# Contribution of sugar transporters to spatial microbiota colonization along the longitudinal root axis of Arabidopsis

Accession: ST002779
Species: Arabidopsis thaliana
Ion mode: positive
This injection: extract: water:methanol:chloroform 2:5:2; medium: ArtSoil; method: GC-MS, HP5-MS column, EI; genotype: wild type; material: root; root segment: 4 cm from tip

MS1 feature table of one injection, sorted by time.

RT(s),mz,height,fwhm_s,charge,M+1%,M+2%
364,88.020,3.9e3,1,-,-,-
364,91.035,3.6e3,1,-,-,-
364,70.023,2.9e3,2,-,-,-
365,71.086,2.9e3,2,-,-,-
366,192.092,1.7e4,1,-,-,-
366,133.015,1.7e4,1,-,-,-
366,88.035,1.1e4,2,1,11,-
366,61.012,8.5e3,3,-,-,-
366,150.054,8.0e3,1,-,-,-
366,193.091,6.9e3,1,1,10,-
366,175.062,6.7e3,1,1,17,9
366,115.006,5.7e3,1,-,-,-
366,148.175,3.7e3,1,-,-,-
366,75.105,1.1e4,2,-,-,-
366,129.037,7.9e3,2,-,-,-
366,101.042,6.6e3,2,-,-,-
366,151.044,5.1e3,1,1,13,-
366,66.522,5.0e3,1,-,-,-
366,67.018,4.3e3,1,-,-,-
366,103.006,4.2e3,2,-,-,-
366,203.057,3.9e3,1,-,-,-
367,129.073,9.5e3,1,-,-,-
367,173.100,5.7e3,2,-,-,-
367,143.053,3.9e3,2,-,-,-
368,168.065,8.5e3,1,1,9,-
368,108.026,5.9e3,2,-,-,-
368,242.083,3.5e3,1,-,-,-
368,159.085,3.0e3,2,-,-,-
370,221.086,7.3e3,1,1,22,14
371,129.038,6.3e3,1,-,-,-
371,118.045,3.1e3,1,-,-,-
372,131.050,1.3e4,1,-,-,-
372,81.070,3.7e3,2,-,-,-
372,132.059,3.0e3,1,-,-,-
375,177.077,1.0e4,1,1,16,11
375,66.021,8.6e3,2,-,-,-
375,131.037,8.0e3,12,1,17,-
375,79.123,5.0e3,2,1,7,-
375,161.082,3.7e3,2,-,-,-
376,133.046,6.0e3,1,-,-,-
376,205.072,5.7e3,1,1,19,-
376,237.048,6.2e3,1,1,22,14
376,207.034,1.7e4,1,1,21,-
376,281.106,5.8e3,1,1,21,12
376,193.013,4.9e3,1,-,-,-
376,209.023,4.4e3,1,1,25,-
376,191.002,2.5e3,2,-,-,-
383,154.033,3.7e3,1,-,-,-
383,156.085,3.5e3,1,-,-,-
383,146.070,2.7e3,1,-,-,-
384,110.022,8.6e3,2,-,-,-
384,128.083,7.2e3,2,-,-,-
384,100.087,3.2e3,2,-,-,-
384,71.061,1.0e4,2,-,-,-
384,147.175,3.8e3,18,-,-,-
384,217.076,4.2e3,1,-,-,-
384,170.027,3.2e3,1,1,11,-
385,170.025,2.9e3,1,1,12,-
386,131.035,5.2e3,3,-,-,-
387,173.100,1.7e4,1,1,14,5
387,130.074,1.5e4,1,-,-,-
387,117.073,1.1e4,1,-,-,-
387,115.058,7.0e3,1,-,-,-
387,144.097,5.8e3,1,-,-,-
387,81.070,4.0e3,2,-,-,-
387,129.073,2.7e3,1,-,-,-
387,154.033,2.0e4,1,1,12,4
387,155.089,1.1e4,1,1,17,-
387,79.123,4.5e3,7,-,-,-
390,95.086,6.5e3,1,1,13,-
390,201.131,4.6e3,1,1,17,9
390,113.097,1.5e4,2,1,7,-
390,131.041,5.2e3,3,-,-,-
391,71.086,5.5e3,2,-,-,-
392,105.034,8.4e3,2,-,-,-
393,187.153,5.4e3,1,-,-,-
393,103.057,3.5e3,2,-,-,-
394,151.042,1.6e4,1,-,-,-
394,274.055,4.2e3,1,1,13,-
394,151.998,4.0e3,1,-,-,-
395,190.109,3.2e3,2,-,-,-
395,71.086,2.7e3,1,-,-,-
395,133.044,2.7e3,2,-,-,-
395,204.089,1.9e4,1,1,20,9
395,131.038,8.9e3,16,-,-,-
395,66.022,7.1e3,3,-,-,-
403,214.053,3.5e3,2,-,-,-
405,83.086,1.1e4,2,1,10,-
405,155.017,1.1e4,1,1,14,8
405,240.034,8.7e3,1,1,21,9
405,225.061,7.8e3,1,1,20,-
405,332.080,6.4e3,1,1,25,13
405,278.107,5.4e3,1,1,27,15
405,81.070,4.4e3,2,-,-,-
405,126.092,3.9e3,2,-,-,-
405,105.019,3.8e3,2,-,-,-
405,221.086,3.7e3,1,1,22,-
405,88.021,3.6e3,2,-,-,-
405,111.105,3.1e3,1,-,-,-
405,122.098,3.1e3,1,-,-,-
